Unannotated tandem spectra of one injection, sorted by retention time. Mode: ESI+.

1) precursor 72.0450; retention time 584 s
53.0392 2
54.0345 5
55.0185 12
55.0550 100
56.0502 8
57.0580 34
69.9877 5
69.9916 2
70.0658 4
72.0449 52

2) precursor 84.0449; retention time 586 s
56.0502 54
57.0535 100
67.0297 2
67.0549 2
84.0449 74

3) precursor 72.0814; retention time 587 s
53.0393 1
54.0345 2
55.0185 3
55.0550 27
56.0501 2
57.0580 10
70.0657 1
72.0813 100

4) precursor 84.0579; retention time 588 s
56.0502 53
57.0535 100
67.0297 3
67.0549 2
84.0563 49

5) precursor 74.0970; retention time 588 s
56.0502 50
57.0342 3
57.0705 1
74.0970 100

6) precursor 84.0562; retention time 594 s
56.0502 57
57.0536 100
67.0297 2
67.0548 2
84.0562 58

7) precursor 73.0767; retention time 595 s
56.0502 64
71.0694 3
71.0729 1
73.0766 100

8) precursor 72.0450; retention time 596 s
53.0393 5
54.0347 6
55.0186 7
55.0550 100
56.0502 7
57.0580 44
70.0657 5
72.0450 50

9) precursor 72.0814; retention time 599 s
53.0393 2
54.0345 1
55.0186 4
55.0550 25
56.0501 2
57.0580 9
70.0657 1
72.0813 100

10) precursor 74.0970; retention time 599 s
56.0502 61
57.0343 3
57.0706 2
74.0969 100

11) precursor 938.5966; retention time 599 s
95.0858 2
134.8587 1
209.1148 3
291.1926 2
294.9085 1
371.2202 5
375.2508 7
383.2481 2
389.2291 9
393.2629 2
399.2509 2
401.2266 2
405.2621 7
411.3787 2
417.2620 10
442.6702 2
457.2917 39
475.3029 97
482.2516 3
510.2794 3
523.3421 13
541.3499 19
568.3237 100
634.3720 11
637.1672 2
765.5593 3
791.5328 2
809.5526 7
858.5921 2
902.5692 34
920.5798 25
938.5966 59

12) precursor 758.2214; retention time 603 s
73.0473 48
75.0262 2
91.0577 100
114.0736 33
116.0523 3
148.0976 2
149.0447 31
167.0556 53
190.0719 10
221.0833 5
225.0429 30
227.0220 9
239.0943 32
266.9985 16
268.9778 4
281.0517 13
283.0288 17
285.0101 12
295.1043 2
299.0611 98
322.0768 10
324.9852 4
341.0185 4
342.9964 4
344.9766 17
355.0694 25
359.0286 29
367.9910 3
415.0361 21
429.0873 22
503.1088 18

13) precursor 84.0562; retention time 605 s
56.0502 58
57.0536 100
67.0295 4
67.0549 4
84.0563 64

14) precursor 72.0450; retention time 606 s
53.0394 5
54.0347 5
55.0186 12
55.0550 100
56.0502 9
57.0580 41
70.0657 5
72.0450 45

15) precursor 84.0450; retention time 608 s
56.0502 52
57.0536 100
67.0297 4
67.0549 3
84.0449 67

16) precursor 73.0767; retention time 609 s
56.0502 53
58.0613 1
69.8359 3
69.8401 3
73.0766 100

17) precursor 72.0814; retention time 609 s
53.0393 1
54.0346 1
55.0186 4
55.0550 27
56.0502 2
57.0580 11
70.0657 1
72.0813 100

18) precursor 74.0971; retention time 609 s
56.0502 56
57.0343 3
57.0706 2
74.0970 100

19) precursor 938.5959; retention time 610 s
209.1143 4
291.1923 2
371.2194 3
375.2501 6
387.2525 1
389.2290 11
393.2594 3
399.2511 3
401.2301 3
405.2586 6
417.2600 12
427.2841 1
457.2917 39
475.3026 92
482.2473 3
498.2834 2
510.2809 5
523.3395 12
541.3493 17
541.4236 1
568.3235 100
634.3699 11
747.5518 4
765.5612 6
791.5411 4
809.5527 8
858.5819 3
902.5733 39
920.5826 29
938.5944 57

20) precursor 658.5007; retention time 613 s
133.9381 1
139.1503 1
248.0910 1
261.2357 1
322.1278 2
392.9487 1
416.2435 1
434.2485 10
522.5060 1
546.3762 11
611.8442 1
658.5006 100

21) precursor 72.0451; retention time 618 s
53.0393 5
54.0346 4
55.0186 15
55.0550 100
56.0502 8
57.0580 41
70.0657 5
72.0450 40

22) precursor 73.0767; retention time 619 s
56.0502 61
58.0613 1
73.0766 100

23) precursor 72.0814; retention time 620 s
53.0393 1
54.0345 1
55.0186 5
55.0550 28
56.0503 2
57.0580 12
70.0658 1
72.0813 100

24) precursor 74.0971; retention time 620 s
56.0502 56
57.0342 3
57.0705 2
74.0970 100

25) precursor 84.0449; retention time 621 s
56.0502 52
57.0536 100
67.0297 6
67.0549 4
84.0449 61

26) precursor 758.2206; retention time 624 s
61.0111 1
73.0473 41
75.0263 2
91.0577 83
93.0370 2
114.0735 30
149.0447 23
167.0552 43
190.0714 6
221.0839 10
223.0631 2
225.0425 28
227.0218 6
239.0946 23
265.0193 1
266.9988 10
268.9778 6
281.0502 14
283.0300 16
285.0090 10
295.1021 2
299.0610 100
322.0772 5
324.9851 4
341.0171 4
342.9959 5
344.9755 18
355.0692 17
359.0277 29
367.9922 4
373.0798 2
382.0423 3
415.0357 17
418.9958 2
429.0880 21
503.1074 13

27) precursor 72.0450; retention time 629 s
53.0394 4
54.0346 4
55.0186 18
55.0550 100
56.0502 8
57.0580 42
70.0657 5
72.0450 49

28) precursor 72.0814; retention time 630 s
53.0393 1
54.0346 1
55.0186 5
55.0550 27
56.0502 2
57.0580 12
70.0656 1
72.0813 100

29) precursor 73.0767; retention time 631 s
56.0502 59
56.0583 7
58.0612 1
64.8868 1
73.0765 100

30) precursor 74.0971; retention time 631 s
56.0502 47
57.0342 3
57.0706 2
74.0970 100

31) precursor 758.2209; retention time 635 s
73.0474 47
87.0108 3
91.0578 94
114.0736 35
118.0516 2
149.0449 29
167.0555 57
190.0712 5
221.0848 5
225.0429 34
227.0213 3
239.0934 21
244.0116 2
266.9992 13
268.9761 3
281.0495 18
283.0301 12
285.0089 15
299.0610 100
314.9479 3
322.0769 4
324.9852 3
341.0151 3
342.9960 3
344.9773 18
355.0696 16
359.0271 28
415.0363 16
416.2170 3
418.9948 3
420.3536 3
429.0883 22
503.1090 12
537.4587 2
599.1183 3

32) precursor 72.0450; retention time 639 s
53.0392 4
54.0345 3
55.0186 17
55.0550 100
56.0503 7
57.0580 41
70.0656 5
72.0450 34

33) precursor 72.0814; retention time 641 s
53.0393 1
54.0345 1
55.0186 4
55.0549 29
56.0502 3
57.0580 12
70.0659 1
72.0813 100

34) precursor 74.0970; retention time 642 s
56.0502 44
57.0342 3
57.0706 1
74.0970 100

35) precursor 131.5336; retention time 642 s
72.0813 4
86.0969 100
91.0293 3
105.0448 6

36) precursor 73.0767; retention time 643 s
56.0502 66
58.0614 1
73.0765 100

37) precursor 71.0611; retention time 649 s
54.0346 35
56.0502 3
62.8181 2
71.0609 100

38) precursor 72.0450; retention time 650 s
53.0392 4
55.0186 18
55.0549 100
56.0502 8
57.0580 37
70.0657 6
72.0449 32

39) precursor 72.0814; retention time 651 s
53.0393 1
55.0186 5
55.0550 28
56.0502 3
57.0580 12
70.0657 1
72.0813 100

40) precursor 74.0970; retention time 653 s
56.0502 40
57.0341 3
57.0706 1
74.0969 100

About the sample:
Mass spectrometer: Q Exactive Plus
Sample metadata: extract: methanol/dichloromethane/ethyl acetate/acetonitrile 1:1:1:1; method: C18 reverse phase, positive mode, Q Exactive Plus; setting: city: Collegeville; material: backyard soil; state: PA
Project: Universtiy of Oklahoma USA soils 2019
